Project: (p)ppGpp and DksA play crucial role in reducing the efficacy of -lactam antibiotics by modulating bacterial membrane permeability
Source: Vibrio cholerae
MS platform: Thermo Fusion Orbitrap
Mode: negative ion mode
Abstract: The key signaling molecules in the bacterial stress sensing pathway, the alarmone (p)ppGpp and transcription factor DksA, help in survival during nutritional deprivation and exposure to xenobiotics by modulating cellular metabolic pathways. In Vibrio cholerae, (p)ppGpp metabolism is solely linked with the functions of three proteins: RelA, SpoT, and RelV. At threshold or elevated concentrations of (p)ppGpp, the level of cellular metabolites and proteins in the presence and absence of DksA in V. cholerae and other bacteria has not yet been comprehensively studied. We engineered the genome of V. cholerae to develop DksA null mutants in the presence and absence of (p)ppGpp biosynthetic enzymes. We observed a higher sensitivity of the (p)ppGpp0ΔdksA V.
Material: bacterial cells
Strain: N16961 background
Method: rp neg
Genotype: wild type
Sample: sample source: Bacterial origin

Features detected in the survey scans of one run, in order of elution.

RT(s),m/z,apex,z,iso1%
702,401.005,7.8e3,-,-
702,224.999,7.7e3,-,-
702,142.992,6.7e3,-,-
702,252.991,6.3e3,-,-
704,173.926,2.0e4,-,-
704,98.939,1.5e4,-,-
704,218.989,1.2e4,-,-
704,212.996,1.2e4,-,-
704,433.011,8.7e3,-,-
704,260.916,8.6e3,-,-
704,145.923,8.5e3,-,-
704,230.986,7.5e3,-,-
704,449.023,6.6e3,-,-
704,274.996,6.5e3,-,-
704,322.977,5.9e3,-,-
705,480.310,3.2e4,-,-
705,148.950,2.2e4,-,-
705,365.141,1.7e4,-,-
705,286.970,1.4e4,-,-
705,369.000,1.3e4,-,-
705,132.942,1.1e4,-,-
705,290.934,1.1e4,-,-
705,283.001,9.0e3,-,-
705,914.469,8.2e3,-,-
705,853.501,8.1e3,-,-
705,328.890,7.2e3,-,-
707,356.924,3.0e4,-,-
707,176.826,2.6e4,-,-
707,218.982,2.1e4,-,-
707,216.937,1.9e4,-,-
707,441.127,1.4e4,-,-
707,714.508,1.2e4,-,-
707,198.932,1.2e4,-,-
707,126.881,1.2e4,-,-
707,455.142,1.1e4,-,-
707,846.482,1.1e4,-,-
707,279.867,1.1e4,-,-
707,430.929,1.0e4,-,-
707,272.959,9.8e3,-,-
707,212.979,9.5e3,-,-
707,346.895,8.8e3,-,-
707,899.506,8.0e3,-,-
707,509.114,8.0e3,-,-
707,128.878,7.9e3,-,-
707,418.895,7.5e3,-,-
707,203.886,6.9e3,-,-
709,178.949,3.4e4,-,-
709,160.976,3.2e4,-,-
709,424.912,2.8e4,-,-
709,649.553,2.3e4,1,47
709,676.456,2.1e4,-,-
709,638.835,2.0e4,-,-
709,498.848,1.9e4,-,-
709,233.861,1.9e4,-,-
709,168.989,1.9e4,-,-
709,163.897,1.8e4,-,-
709,114.934,1.8e4,-,-
709,140.868,1.6e4,-,-
709,370.887,1.6e4,-,-
709,799.454,1.2e4,-,-
709,554.869,1.2e4,-,-
709,486.882,1.1e4,-,-
709,706.822,1.1e4,-,-
709,308.907,1.1e4,-,-
709,560.886,1.0e4,-,-
709,269.838,8.8e3,-,-
709,146.983,8.8e3,-,-
709,125.873,7.4e3,-,-
709,417.211,7.2e3,-,-
709,136.932,6.7e3,-,-
709,146.987,5.8e3,-,-
709,427.111,5.6e3,-,-
711,321.904,3.6e4,-,-
711,164.836,3.1e4,-,-
711,570.847,2.9e4,-,-
711,294.885,2.8e4,-,-
711,389.892,2.8e4,-,-
711,181.917,2.7e4,-,-
711,436.877,2.5e4,-,-
711,502.860,2.3e4,-,-
711,234.912,2.0e4,-,-
711,182.861,1.9e4,-,-
711,243.956,1.8e4,-,-
711,492.899,1.7e4,-,-
711,434.872,1.6e4,-,-
711,469.284,1.6e4,-,-
711,328.881,1.4e4,-,-
711,320.887,1.4e4,-,-
711,396.146,1.2e4,-,-
711,379.922,1.1e4,-,-
711,200.998,1.1e4,-,-
711,235.858,1.1e4,-,-
711,296.882,9.8e3,-,-
711,560.818,9.7e3,-,-
711,260.902,9.4e3,-,-
711,519.850,8.4e3,-,-
711,354.957,8.3e3,-,-
711,344.979,7.7e3,-,-
711,500.844,7.5e3,-,-
711,292.871,7.2e3,-,-
711,628.806,7.1e3,-,-
711,482.870,6.9e3,-,-
711,292.987,6.8e3,-,-
711,586.820,6.6e3,-,-
711,280.905,6.2e3,-,-
711,158.847,6.1e3,-,-
712,138.869,2.5e4,-,-
712,430.860,2.2e4,-,-
712,134.895,2.0e4,-,-
712,138.871,2.0e4,-,-
712,362.873,1.9e4,-,-
712,305.927,1.9e4,-,-
712,199.849,1.6e4,-,-
712,302.899,1.5e4,-,-
712,352.912,1.3e4,-,-
712,155.010,1.3e4,-,-
712,144.904,1.1e4,-,-
712,218.934,1.0e4,-,-
712,330.878,9.8e3,-,-
712,459.327,7.6e3,-,-
712,136.892,7.5e3,-,-
712,825.469,6.8e3,-,-
714,182.859,2.5e4,-,-
714,156.930,2.1e4,-,-
714,205.840,1.7e4,-,-
714,504.865,1.7e4,-,-
714,266.910,1.7e4,-,-
714,240.929,1.5e4,-,-
714,249.905,1.4e4,-,-
714,207.837,1.4e4,-,-
714,278.908,1.4e4,-,-
714,358.861,1.3e4,-,-
714,119.907,1.2e4,-,-
714,201.889,1.2e4,-,-
714,154.898,1.1e4,-,-
714,281.864,9.8e3,-,-
714,447.851,9.8e3,-,-
714,319.890,9.4e3,-,-
714,271.835,9.2e3,-,-
714,192.890,6.7e3,-,-
714,587.837,6.6e3,-,-
714,112.940,6.4e3,-,-
714,446.833,5.8e3,-,-
716,82.954,1.8e4,-,-
716,92.928,1.7e4,-,-
716,593.854,1.2e4,-,-
716,290.874,1.1e4,-,-
716,324.869,1.1e4,-,-
716,871.475,9.8e3,-,-
716,246.937,9.4e3,-,-
716,256.881,8.9e3,-,-
716,515.838,8.4e3,-,-
716,318.852,8.4e3,-,-
716,146.901,8.0e3,-,-
716,360.858,7.6e3,-,-
716,386.839,7.2e3,-,-
716,298.888,6.9e3,-,-
716,774.809,6.4e3,-,-
716,506.862,6.0e3,-,-
716,568.832,5.7e3,-,-
716,473.852,5.6e3,-,-
718,362.941,2.9e4,-,-
718,321.211,2.2e4,-,-
718,644.851,2.0e4,-,-
718,385.880,1.9e4,-,-
718,202.918,1.5e4,-,-
718,184.858,1.5e4,-,-
718,317.892,1.5e4,-,-
718,566.835,1.5e4,-,-
718,284.925,1.1e4,-,-
718,392.856,1.1e4,-,-
718,391.897,9.4e3,-,-
718,396.868,8.1e3,-,-
718,336.895,7.7e3,-,-
718,521.855,7.6e3,-,-
718,494.836,6.4e3,-,-
718,417.000,5.0e3,-,-
718,388.836,4.8e3,-,-
719,208.936,2.7e4,-,-
719,457.879,2.3e4,-,-
719,582.881,2.2e4,-,-
719,525.867,2.1e4,-,-
719,188.894,1.8e4,-,-
719,190.891,1.5e4,-,-
719,199.851,1.3e4,-,-
719,94.925,1.3e4,-,-
719,326.866,1.2e4,-,-
719,873.491,1.0e4,-,-
719,394.853,1.0e4,-,-
719,328.904,1.0e4,-,-
719,464.855,1.0e4,-,-
719,201.848,8.5e3,-,-
719,514.821,7.8e3,-,-
719,373.914,7.5e3,-,-
719,183.914,7.3e3,-,-
719,218.989,7.0e3,-,-
719,387.877,6.2e3,-,-
719,270.906,6.1e3,-,-
719,192.959,5.0e3,-,-
721,158.928,1.9e4,-,-
721,456.862,1.6e4,-,-
721,524.850,1.4e4,-,-
721,384.863,1.4e4,-,-
721,185.911,1.2e4,-,-
721,114.990,1.2e4,-,-
721,110.943,1.1e4,-,-
721,268.907,1.1e4,-,-
721,338.894,1.0e4,-,-
721,296.890,1.0e4,-,-
721,276.924,9.4e3,-,-
721,412.899,7.3e3,-,-
721,396.891,7.0e3,-,-
721,614.273,5.7e3,-,-
723,463.896,2.7e4,-,-
723,200.920,2.5e4,-,-
723,543.213,2.0e4,1,37
723,402.885,1.7e4,-,-
723,572.852,1.4e4,-,-
723,480.310,1.2e4,-,-
723,311.944,1.2e4,-,-
723,404.882,1.1e4,-,-
723,388.874,1.0e4,-,-
723,712.838,1.0e4,-,-
723,545.229,8.3e3,-,-
723,316.875,8.3e3,-,-
723,239.988,7.2e3,-,-
723,216.922,6.7e3,-,-
723,541.840,6.1e3,-,-
723,419.875,5.5e3,-,-
723,650.797,5.3e3,-,-
725,442.894,1.4e4,-,-
725,334.898,1.4e4,-,-
725,660.825,1.1e4,-,-
725,453.867,1.0e4,-,-
725,308.916,1.0e4,-,-
725,452.851,1.0e4,-,-
725,634.823,9.5e3,-,-
725,479.870,9.4e3,-,-
725,228.903,9.3e3,-,-
725,396.852,7.1e3,-,-
725,354.909,5.9e3,-,-
727,374.907,2.1e4,-,-
727,530.867,1.8e4,-,-
727,174.002,1.7e4,-,-
727,592.838,1.5e4,-,-
727,170.944,1.3e4,-,-
727,167.932,1.2e4,-,-
727,406.881,8.4e3,-,-
727,582.809,5.8e3,-,-
727,480.886,5.3e3,-,-
727,201.906,5.0e3,-,-
727,734.830,4.8e3,-,-
728,531.884,1.7e4,-,-
728,438.874,9.9e3,-,-
728,571.244,7.5e3,-,-
728,325.907,7.0e3,-,-
728,485.887,6.8e3,-,-
728,578.869,6.4e3,-,-
728,628.874,5.4e3,-,-
728,125.001,5.2e3,-,-
730,306.919,3.3e4,-,-
730,197.963,3.2e4,-,-
730,264.935,2.1e4,-,-
730,411.882,1.5e4,-,-
730,598.855,1.3e4,-,-
730,379.931,1.1e4,-,-
730,257.919,7.4e3,-,-
730,254.906,6.3e3,-,-
730,656.813,5.7e3,-,-
730,410.865,5.5e3,-,-
730,282.941,5.0e3,-,-
732,154.974,3.5e4,-,-
732,333.938,3.4e4,-,-
732,332.922,2.1e4,-,-
732,462.880,2.0e4,-,-
732,400.910,1.5e4,-,-
732,323.909,1.5e4,-,-
732,114.990,8.9e3,-,-
732,417.900,8.2e3,-,-
732,390.881,7.7e3,-,-
732,91.235,6.3e3,-,-
732,90.773,6.1e3,-,-
732,317.952,5.9e3,-,-
732,386.861,5.8e3,-,-
732,667.859,5.2e3,-,-
732,118.931,4.7e3,-,-
732,515.897,4.1e3,-,-
734,204.957,1.2e4,-,-
734,599.871,1.0e4,-,-
734,249.964,9.0e3,-,-
734,520.838,7.6e3,-,-
734,640.840,7.4e3,-,-
734,589.843,6.6e3,-,-
734,458.868,6.1e3,-,-
734,364.939,5.8e3,-,-
734,393.894,4.7e3,-,-
734,543.846,4.0e3,-,-
734,407.871,3.9e3,-,-
735,650.868,1.0e4,-,-
735,536.884,8.5e3,-,-
735,322.893,7.7e3,-,-
735,145.950,6.9e3,-,-
735,718.856,5.5e3,-,-
735,683.832,3.4e3,-,-
737,244.972,1.5e4,-,-
737,468.897,1.2e4,-,-
737,162.940,1.1e4,-,-
737,547.858,1.0e4,-,-
737,166.994,8.1e3,-,-
737,666.842,7.4e3,-,-
737,553.875,5.2e3,-,-
737,365.884,4.8e3,-,-
737,546.841,4.2e3,-,-
737,131.980,3.9e3,-,-
737,146.944,3.2e3,-,-
737,262.912,3.2e3,-,-
739,147.963,1.1e4,-,-
739,91.015,8.2e3,-,-
739,615.845,6.4e3,-,-
739,459.884,5.8e3,-,-
739,136.983,5.7e3,-,-
739,159.982,5.5e3,-,-
739,172.958,5.4e3,-,-
741,452.923,2.4e4,-,-
741,90.993,1.5e4,-,-
741,520.910,1.3e4,-,-
741,255.922,1.1e4,-,-
741,349.912,9.5e3,-,-
741,604.872,8.1e3,-,-
741,418.916,5.3e3,-,-
743,401.926,1.8e4,-,-
743,91.013,1.2e4,-,-
743,510.882,9.0e3,-,-
743,588.826,8.0e3,-,-
743,201.932,7.7e3,-,-
743,184.950,7.7e3,-,-
743,527.872,4.7e3,-,-
743,146.983,4.4e3,-,-
743,224.999,3.4e3,-,-
744,280.938,1.5e4,-,-
744,112.999,1.4e4,-,-
744,136.862,9.8e3,-,-
744,130.957,4.7e3,-,-
744,238.937,3.7e3,-,-
744,176.962,3.1e3,-,-
744,172.941,3.1e3,-,-
746,588.898,9.1e3,-,-
746,114.990,8.3e3,-,-
746,537.901,7.6e3,-,-
746,605.888,4.8e3,-,-
746,475.858,3.9e3,-,-
746,342.878,3.1e3,-,-
748,469.913,1.3e4,-,-
748,330.921,4.6e3,-,-
748,364.878,4.4e3,-,-
751,219.952,5.0e3,-,-
751,199.887,3.9e3,-,-
751,255.233,3.2e3,-,-
753,187.934,4.1e3,-,-
755,420.251,6.0e3,-,-
755,143.935,3.8e3,-,-
755,306.924,2.8e3,-,-
757,270.971,2.6e4,-,-
757,320.953,9.6e3,-,-
757,147.970,4.2e3,-,-
757,237.956,3.5e3,-,-
757,237.930,3.2e3,-,-
758,164.998,7.9e3,-,-
758,173.550,6.2e3,-,-
758,76.988,4.7e3,-,-
758,377.006,3.3e3,-,-
760,242.976,1.4e4,-,-
760,171.832,4.4e3,-,-
760,354.945,3.0e3,-,-
762,160.844,5.1e3,-,-
762,209.004,4.9e3,-,-
762,138.860,4.7e3,-,-
762,292.958,4.6e3,-,-
762,177.040,3.9e3,-,-
762,364.896,3.2e3,-,-
762,88.988,3.2e3,-,-
762,218.963,2.6e3,-,-
764,406.903,6.2e3,-,-
764,346.890,5.4e3,-,-
764,204.993,4.4e3,-,-
764,336.931,4.2e3,-,-
764,222.950,4.2e3,-,-
764,340.900,3.3e3,-,-
764,126.031,3.2e3,-,-
764,146.988,2.9e3,-,-
766,524.627,4.5e3,-,-
767,136.863,2.5e4,-,-
767,90.994,1.0e4,-,-
767,152.925,3.8e3,-,-
767,376.923,3.3e3,-,-
767,155.071,2.9e3,-,-
769,527.872,4.0e3,-,-
771,201.889,6.5e3,-,-
771,202.961,4.2e3,-,-
771,392.930,3.7e3,-,-
